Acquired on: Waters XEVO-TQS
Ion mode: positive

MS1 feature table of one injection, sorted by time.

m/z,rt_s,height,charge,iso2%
709.990,306,1.1e7,-,-
402.483,307,1.3e7,-,-
799.343,307,1.3e7,-,-
334.948,307,1.1e7,-,-
91.159,307,1.0e7,-,-
578.004,308,1.1e7,-,-
577.940,308,1.0e7,-,-
534.093,309,1.1e7,-,-
578.324,310,1.1e7,-,-
834.290,310,9.0e6,-,-
306.204,311,1.0e7,-,-
305.820,311,1.0e7,-,-
622.234,312,1.1e7,-,-
622.042,312,9.6e6,-,-
709.990,313,1.3e7,-,-
710.182,314,1.1e7,-,-
268.562,315,1.1e7,-,-
161.777,316,1.0e7,-,-
622.106,316,9.9e6,-,-
710.054,319,1.1e7,-,-
710.118,319,1.1e7,-,-
799.215,320,1.1e7,-,-
761.387,320,1.1e7,-,-
798.575,321,1.3e7,-,-
750.442,321,1.1e7,-,-
91.095,321,1.1e7,-,-
145.067,321,1.1e7,-,-
162.033,322,1.2e7,-,-
609.497,322,1.2e7,-,-
362.794,322,1.2e7,-,-
117.985,322,1.2e7,-,-
534.221,322,1.1e7,-,-
331.555,323,1.3e7,-,-
577.876,323,1.1e7,-,-
798.447,324,1.3e7,-,-
401.907,325,1.4e7,-,-
162.161,325,1.1e7,-,-
326.626,326,1.4e7,-,-
117.793,326,1.1e7,-,-
181.303,326,1.1e7,-,-
687.203,327,1.1e7,-,-
534.285,327,1.1e7,-,-
799.279,327,1.0e7,-,-
533.901,328,1.0e7,-,-
834.162,329,1.2e7,-,-
687.139,329,1.2e7,-,-
609.561,329,1.2e7,-,-
490.053,329,1.0e7,-,-
798.959,330,1.3e7,-,-
161.969,330,1.2e7,-,-
534.349,330,1.1e7,-,-
516.170,331,1.3e7,-,-
622.106,331,1.2e7,-,-
161.841,331,1.2e7,-,-
516.106,331,1.1e7,-,-
516.362,331,1.1e7,-,-
710.182,332,1.1e7,-,-
305.820,332,1.0e7,-,-
401.843,333,1.2e7,-,-
534.029,333,1.1e7,-,-
622.170,333,1.1e7,-,-
799.087,334,1.3e7,-,-
162.033,334,1.1e7,-,-
388.656,335,1.1e7,-,-
709.925,335,1.1e7,-,-
267.474,337,1.3e7,-,-
91.031,337,1.1e7,-,-
534.093,337,1.1e7,-,-
610.329,338,1.1e7,-,-
516.234,338,1.1e7,-,-
622.234,338,1.1e7,-,-
534.157,339,1.3e7,-,-
834.290,339,1.2e7,-,-
140.073,339,1.0e7,-,-
798.831,340,1.3e7,-,-
516.106,341,1.2e7,-,-
162.161,341,1.0e7,-,-
621.978,342,1.0e7,-,-
533.837,343,1.1e7,-,-
610.393,343,1.0e7,-,-
687.139,344,1.1e7,-,-
578.132,345,1.2e7,-,-
139.945,345,1.1e7,-,-
798.639,346,1.3e7,-,-
710.054,346,1.1e7,-,-
609.497,346,1.0e7,-,-
534.221,346,1.0e7,-,-
534.029,347,1.2e7,-,-
798.447,347,1.1e7,-,-
757.291,348,1.0e7,-,-
577.940,349,1.1e7,-,-
609.561,350,1.2e7,-,-
117.793,350,1.2e7,-,-
331.555,351,1.4e7,-,-
798.383,351,1.2e7,-,-
686.947,352,1.4e7,-,-
834.226,352,1.4e7,-,-
267.474,352,1.1e7,-,-
487.813,355,1.4e7,-,-
621.914,355,1.1e7,-,-
622.234,356,1.2e7,-,-
799.279,358,1.2e7,-,-
515.978,358,1.2e7,-,-
181.303,358,1.2e7,-,-
751.594,360,1.2e7,-,-
709.862,360,1.2e7,-,-
490.117,360,1.2e7,-,-
161.777,360,1.1e7,-,-
710.246,361,1.1e7,-,-
610.329,361,1.1e7,-,-
751.850,362,1.2e7,-,-
798.511,363,1.3e7,-,-
761.451,363,1.2e7,-,-
577.876,366,1.2e7,-,-
139.817,367,1.2e7,-,-
710.118,368,1.3e7,-,-
621.850,368,1.3e7,-,-
834.290,368,1.2e7,-,-
622.426,368,1.1e7,-,-
761.387,369,1.3e7,-,-
834.354,369,1.2e7,-,-
534.349,370,1.3e7,-,-
622.106,370,1.3e7,-,-
622.362,370,1.2e7,-,-
757.291,371,1.2e7,-,-
687.203,371,1.1e7,-,-
490.053,371,1.1e7,-,-
516.234,371,1.0e7,-,-
799.151,375,1.1e7,-,-
401.843,375,1.1e7,-,-
798.447,376,1.2e7,-,-
751.850,377,1.1e7,-,-
686.819,378,1.4e7,-,-
388.656,378,1.3e7,-,-
751.786,378,1.3e7,-,-
834.162,379,1.4e7,-,-
751.594,379,1.2e7,-,-
610.265,379,1.1e7,-,-
752.106,379,1.0e7,-,-
751.658,381,1.4e7,-,-
687.139,381,1.1e7,-,-
709.990,382,1.2e7,-,-
622.042,383,1.3e7,-,-
325.921,383,1.3e7,-,-
798.575,384,1.3e7,-,-
534.349,385,1.4e7,-,-
326.626,385,1.3e7,-,-
161.777,387,1.4e7,-,-
402.483,387,1.2e7,-,-
710.054,387,1.2e7,-,-
834.418,388,9.8e6,-,-
687.139,389,1.2e7,-,-
139.689,389,1.1e7,-,-
831.410,392,1.3e7,-,-
578.452,392,1.2e7,-,-
709.925,393,1.4e7,-,-
761.323,394,1.4e7,-,-
180.599,394,1.1e7,-,-
752.042,394,1.1e7,-,-
269.650,396,1.3e7,-,-
666.272,396,1.1e7,-,-
402.483,396,1.1e7,-,-
489.925,397,1.2e7,-,-
117.729,397,1.2e7,-,-
270.226,401,1.2e7,-,-
710.246,401,1.1e7,-,-
401.843,401,1.1e7,-,-
459.839,402,1.3e7,-,-
161.841,402,1.2e7,-,-
798.575,402,1.1e7,-,-
250.957,403,1.2e7,-,-
687.075,403,1.1e7,-,-
710.310,404,1.3e7,-,-
252.749,404,1.1e7,-,-
577.748,405,1.2e7,-,-
686.819,405,1.2e7,-,-
709.925,406,1.3e7,-,-
757.291,406,1.1e7,-,-
252.813,409,1.1e7,-,-
578.452,410,1.2e7,-,-
487.813,410,1.1e7,-,-
402.548,411,1.1e7,-,-
686.947,412,1.2e7,-,-
326.626,415,1.3e7,-,-
489.861,416,1.3e7,-,-
798.511,416,1.2e7,-,-
402.483,416,1.2e7,-,-
140.265,417,1.2e7,-,-
709.990,417,1.1e7,-,-
269.650,418,1.3e7,-,-
798.575,419,1.2e7,-,-
665.888,419,1.1e7,-,-
325.921,420,1.2e7,-,-
446.013,420,1.1e7,-,-
270.226,423,1.1e7,-,-
751.722,423,1.1e7,-,-
686.563,425,1.1e7,-,-
622.490,425,1.1e7,-,-
621.722,425,1.1e7,-,-
270.162,427,1.4e7,-,-
